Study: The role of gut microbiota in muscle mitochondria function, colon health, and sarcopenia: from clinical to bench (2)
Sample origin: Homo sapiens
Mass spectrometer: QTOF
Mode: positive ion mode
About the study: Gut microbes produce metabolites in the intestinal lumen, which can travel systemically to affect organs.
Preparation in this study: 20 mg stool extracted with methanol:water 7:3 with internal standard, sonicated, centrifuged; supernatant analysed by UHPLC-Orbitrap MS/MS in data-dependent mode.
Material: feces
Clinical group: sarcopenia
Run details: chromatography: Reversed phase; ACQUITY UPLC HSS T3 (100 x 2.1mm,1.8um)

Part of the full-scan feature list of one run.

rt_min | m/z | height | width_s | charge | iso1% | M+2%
6.45 | 406.352 | 9.5e2 | 3 | - | - | -
6.45 | 262.981 | 3.5e2 | 12 | - | - | -
6.46 | 338.967 | 2.8e2 | 4 | - | - | -
6.48 | 180.102 | 5.2e2 | 3 | - | - | -
6.49 | 837.430 | 6.3e2 | 3 | 1 | 65 | -
6.49 | 360.237 | 3.3e2 | 7 | - | - | -
6.49 | 587.284 | 6.7e2 | 9 | - | - | -
6.49 | 166.087 | 5.0e2 | 3 | - | - | -
6.49 | 130.065 | 3.4e2 | 3 | - | - | -
6.50 | 294.136 | 1.5e3 | 5 | - | - | -
6.50 | 291.170 | 8.7e2 | 4 | - | - | -
6.50 | 861.427 | 3.6e2 | 2 | - | - | -
6.50 | 574.242 | 2.8e2 | 2 | - | - | -
6.51 | 458.182 | 4.6e2 | 3 | - | - | -
6.54 | 485.266 | 4.9e2 | 3 | - | - | -
6.56 | 241.180 | 4.8e2 | 42 | - | - | -
6.57 | 263.162 | 4.1e2 | 37 | - | - | -
6.58 | 380.277 | 1.6e3 | 3 | - | - | -
6.58 | 302.215 | 4.8e2 | 4 | - | - | -
6.58 | 104.993 | 3.4e2 | 3 | - | - | -
6.58 | 360.237 | 3.0e2 | 4 | - | - | -
6.58 | 529.889 | 2.9e2 | 11 | - | - | -
6.58 | 338.968 | 2.9e2 | 4 | - | - | -
6.59 | 358.295 | 1.1e3 | 3 | - | - | -
6.59 | 305.172 | 3.7e2 | 21 | - | - | -
6.60 | 109.101 | 4.3e2 | 9 | - | - | -
6.60 | 319.165 | 4.0e2 | 5 | - | - | -
6.60 | 347.182 | 3.0e2 | 4 | - | - | -
6.61 | 448.222 | 1.1e3 | 4 | 1 | 34 | -
6.61 | 229.200 | 1.0e3 | 8 | - | - | -
6.61 | 756.394 | 8.1e2 | 3 | - | - | -
6.61 | 95.085 | 7.0e2 | 12 | - | - | -
6.62 | 1019.436 | 1.1e3 | 2 | 1 | 54 | -
6.62 | 211.169 | 6.4e2 | 10 | - | - | -
6.62 | 313.237 | 5.2e2 | 17 | - | - | -
6.63 | 521.214 | 6.5e2 | 3 | - | - | -
6.63 | 537.187 | 5.9e2 | 2 | - | - | -
6.64 | 175.148 | 6.6e2 | 7 | - | - | -
6.64 | 405.311 | 3.4e2 | 2 | - | - | -
6.64 | 475.104 | 8.8e2 | 4 | - | - | -
6.64 | 353.230 | 6.9e2 | 15 | - | - | -
6.64 | 478.337 | 6.8e2 | 8 | - | - | -
6.64 | 477.101 | 5.7e2 | 2 | - | - | -
6.64 | 349.198 | 3.9e2 | 28 | - | - | -
6.64 | 279.093 | 3.8e2 | 3 | - | - | -
6.65 | 235.098 | 9.7e2 | 4 | - | - | -
6.65 | 193.159 | 6.2e2 | 8 | - | - | -
6.65 | 81.070 | 5.5e2 | 32 | - | - | -
6.67 | 406.343 | 4.9e2 | 4 | - | - | -
6.67 | 104.993 | 3.0e2 | 5 | - | - | -
6.69 | 158.154 | 6.2e2 | 4 | - | - | -
6.69 | 272.258 | 4.5e2 | 2 | - | - | -
6.69 | 456.368 | 6.9e2 | 3 | - | - | -
6.69 | 403.320 | 3.9e2 | 2 | - | - | -
6.71 | 683.342 | 4.2e2 | 2 | - | - | -
6.71 | 360.237 | 3.4e2 | 7 | - | - | -
6.71 | 262.981 | 2.8e2 | 3 | - | - | -
6.72 | 300.160 | 6.0e2 | 3 | - | - | -
6.72 | 442.328 | 3.3e2 | 2 | - | - | -
6.73 | 321.168 | 4.8e2 | 3 | - | - | -
6.74 | 607.311 | 3.8e2 | 8 | - | - | -
6.74 | 390.300 | 1.1e3 | 3 | - | - | -
6.74 | 303.170 | 3.7e2 | 10 | - | - | -
6.75 | 311.222 | 5.9e2 | 39 | - | - | -
6.75 | 364.269 | 4.2e2 | 27 | - | - | -
6.76 | 293.210 | 1.0e3 | 38 | - | - | -
6.76 | 358.295 | 8.4e2 | 2 | - | - | -
6.76 | 380.277 | 6.5e2 | 3 | - | - | -
6.76 | 357.279 | 5.9e2 | 5 | - | - | -
6.76 | 223.169 | 5.2e2 | 50 | - | - | -
6.76 | 267.196 | 4.2e2 | 29 | - | - | -
6.76 | 239.163 | 3.6e2 | 5 | - | - | -
6.76 | 388.304 | 2.9e2 | 3 | - | - | -
6.77 | 621.327 | 8.0e2 | 4 | - | - | -
6.77 | 590.304 | 2.7e2 | 3 | - | - | -
6.78 | 587.285 | 9.1e2 | 5 | 1 | 46 | -
6.78 | 328.248 | 8.1e2 | 45 | - | - | -
6.78 | 333.203 | 8.1e2 | 35 | - | - | -
6.78 | 460.326 | 2.5e2 | 4 | - | - | -
6.79 | 579.225 | 1.1e3 | 3 | 1 | 28 | -
6.79 | 322.122 | 5.8e2 | 2 | - | - | -
6.81 | 346.258 | 9.1e2 | 29 | - | - | -
6.81 | 104.993 | 3.8e2 | 5 | - | - | -
6.81 | 262.981 | 2.6e2 | 3 | - | - | -
6.83 | 316.285 | 1.4e3 | 4 | - | - | -
6.83 | 283.190 | 3.5e2 | 23 | - | - | -
6.83 | 295.227 | 1.2e3 | 46 | - | - | -
6.83 | 725.330 | 7.5e2 | 4 | - | - | -
6.83 | 307.189 | 5.4e2 | 43 | - | - | -
6.84 | 441.226 | 1.4e3 | 3 | - | - | -
6.84 | 727.331 | 3.1e2 | 2 | - | - | -
6.85 | 273.107 | 8.2e2 | 3 | - | - | -
6.85 | 308.117 | 6.7e2 | 3 | - | - | -
6.85 | 267.090 | 4.5e2 | 3 | - | - | -
6.85 | 349.092 | 3.0e2 | 2 | - | - | -
6.86 | 335.219 | 5.4e2 | 45 | - | - | -
6.86 | 369.224 | 3.7e2 | 9 | - | - | -
6.87 | 426.320 | 4.8e2 | 3 | - | - | -
6.87 | 109.064 | 4.0e2 | 2 | - | - | -
6.87 | 97.065 | 3.5e2 | 3 | - | - | -
6.88 | 389.174 | 8.8e2 | 3 | - | - | -
6.88 | 351.214 | 7.6e2 | 30 | - | - | -
6.88 | 255.195 | 3.5e2 | 29 | - | - | -
6.88 | 225.148 | 3.0e2 | 2 | - | - | -
6.88 | 89.060 | 3.4e2 | 10 | - | - | -
6.88 | 529.889 | 3.4e2 | 19 | - | - | -
6.89 | 305.172 | 3.8e2 | 12 | - | - | -
6.90 | 359.182 | 1.2e3 | 3 | - | - | -
6.90 | 301.179 | 3.5e2 | 2 | - | - | -
6.91 | 441.272 | 3.4e2 | 2 | - | - | -
6.92 | 277.179 | 5.1e2 | 4 | - | - | -
6.93 | 655.275 | 1.2e3 | 3 | 1 | 39 | -
6.93 | 369.223 | 3.0e2 | 3 | - | - | -
6.93 | 480.351 | 2.5e2 | 2 | - | - | -
6.93 | 316.285 | 1.6e3 | 4 | - | - | -
6.93 | 437.300 | 9.9e2 | 3 | - | - | -
6.93 | 459.282 | 9.8e2 | 4 | - | - | -
6.93 | 741.325 | 6.3e2 | 5 | - | - | -
6.93 | 419.289 | 5.8e2 | 3 | - | - | -
6.94 | 355.262 | 5.5e2 | 8 | - | - | -
6.94 | 253.216 | 5.2e2 | 27 | - | - | -
6.95 | 487.202 | 1.0e3 | 3 | - | - | -
6.95 | 531.264 | 9.2e2 | 3 | - | - | -
6.95 | 158.997 | 4.3e2 | 37 | - | - | -
6.98 | 484.363 | 1.5e3 | 3 | 1 | 37 | -
6.98 | 251.201 | 3.4e2 | 13 | - | - | -
6.98 | 509.186 | 2.2e2 | 2 | - | - | -
6.98 | 373.274 | 1.4e3 | 5 | - | - | -
6.98 | 395.255 | 5.7e2 | 5 | - | - | -
6.98 | 298.274 | 4.7e2 | 2 | - | - | -
6.98 | 95.085 | 3.1e2 | 5 | - | - | -
6.99 | 322.122 | 8.0e2 | 4 | - | - | -
6.99 | 557.243 | 8.0e2 | 3 | - | - | -
6.99 | 391.283 | 4.2e2 | 2 | - | - | -
7.00 | 437.336 | 1.3e3 | 3 | 1 | 30 | -
7.00 | 287.139 | 1.1e3 | 3 | - | - | -
7.00 | 417.202 | 3.3e2 | 2 | - | - | -
7.01 | 416.196 | 6.1e2 | 5 | - | - | -
7.01 | 130.159 | 4.4e2 | 31 | - | - | -
7.01 | 459.317 | 3.7e2 | 2 | - | - | -
7.05 | 511.203 | 3.1e2 | 6 | - | - | -
7.07 | 655.294 | 3.9e2 | 11 | - | - | -
7.08 | 357.279 | 8.2e2 | 5 | - | - | -
7.08 | 623.306 | 3.4e2 | 9 | - | - | -
7.09 | 607.311 | 1.2e3 | 7 | 1 | 37 | -
7.09 | 621.326 | 3.1e2 | 4 | - | - | -
7.10 | 189.091 | 8.0e2 | 3 | - | - | -
7.11 | 233.128 | 4.7e2 | 6 | - | - | -
7.12 | 298.274 | 5.1e2 | 2 | - | - | -
7.12 | 269.211 | 5.1e2 | 19 | - | - | -
7.15 | 362.093 | 1.1e3 | 3 | - | - | -
7.15 | 468.249 | 9.1e2 | 9 | - | - | -
7.15 | 579.316 | 7.3e2 | 8 | - | - | -
7.15 | 110.097 | 5.3e2 | 3 | - | - | -
7.15 | 127.124 | 3.9e2 | 4 | - | - | -
7.16 | 180.102 | 7.5e2 | 11 | - | - | -
7.17 | 631.284 | 1.2e3 | 5 | 1 | 41 | -
7.18 | 614.301 | 5.7e2 | 6 | - | - | -
7.21 | 1021.553 | 7.1e2 | 2 | 1 | 69 | -
7.23 | 355.263 | 4.1e2 | 3 | - | - | -
7.23 | 803.540 | 1.4e3 | 3 | 1 | 47 | -
7.23 | 373.274 | 1.4e3 | 3 | 1 | 26 | -
7.23 | 429.239 | 4.8e2 | 2 | - | - | -
7.24 | 298.274 | 8.5e2 | 3 | - | - | -
7.26 | 318.301 | 8.4e2 | 4 | - | - | -
7.26 | 364.269 | 3.8e2 | 19 | - | - | -
7.27 | 369.224 | 3.2e2 | 6 | - | - | -
7.28 | 403.295 | 1.5e3 | 3 | - | - | -
7.28 | 228.129 | 6.0e2 | 15 | - | - | -
7.28 | 253.216 | 5.1e2 | 21 | - | - | -
7.29 | 256.964 | 1.5e3 | 13 | - | - | -
7.29 | 180.978 | 1.3e3 | 16 | - | - | -
7.29 | 473.298 | 8.1e2 | 4 | - | - | -
7.29 | 451.315 | 6.0e2 | 3 | - | - | -
7.29 | 104.993 | 5.3e2 | 13 | - | - | -
7.30 | 335.219 | 7.2e2 | 19 | - | - | -
7.30 | 130.159 | 3.6e2 | 32 | - | - | -
7.30 | 107.967 | 3.5e2 | 10 | - | - | -
7.32 | 300.290 | 1.5e3 | 4 | 1 | 32 | -
7.32 | 307.189 | 4.1e2 | 16 | - | - | -
7.32 | 258.279 | 5.4e2 | 6 | - | - | -
7.32 | 311.221 | 5.2e2 | 23 | - | - | -
7.32 | 338.967 | 5.1e2 | 12 | - | - | -
7.33 | 392.316 | 1.1e3 | 3 | 1 | 24 | -
7.33 | 351.214 | 7.4e2 | 21 | - | - | -
7.33 | 356.295 | 5.7e2 | 2 | - | - | -
7.33 | 374.304 | 5.6e2 | 2 | - | - | -
7.33 | 262.981 | 5.4e2 | 11 | - | - | -
7.33 | 414.297 | 4.9e2 | 2 | - | - | -
7.33 | 261.102 | 2.7e2 | 2 | - | - | -
7.34 | 390.358 | 1.1e3 | 4 | - | - | -
7.34 | 289.293 | 3.1e2 | 3 | - | - | -
7.35 | 437.193 | 1.3e3 | 3 | - | - | -
7.35 | 119.085 | 9.4e2 | 3 | - | - | -
7.35 | 432.238 | 8.5e2 | 3 | - | - | -
7.35 | 305.211 | 4.1e2 | 2 | - | - | -
7.35 | 529.889 | 3.8e2 | 24 | - | - | -
7.36 | 541.397 | 5.9e2 | 2 | - | - | -
7.36 | 163.133 | 4.7e2 | 18 | - | - | -
7.36 | 453.167 | 4.6e2 | 2 | - | - | -
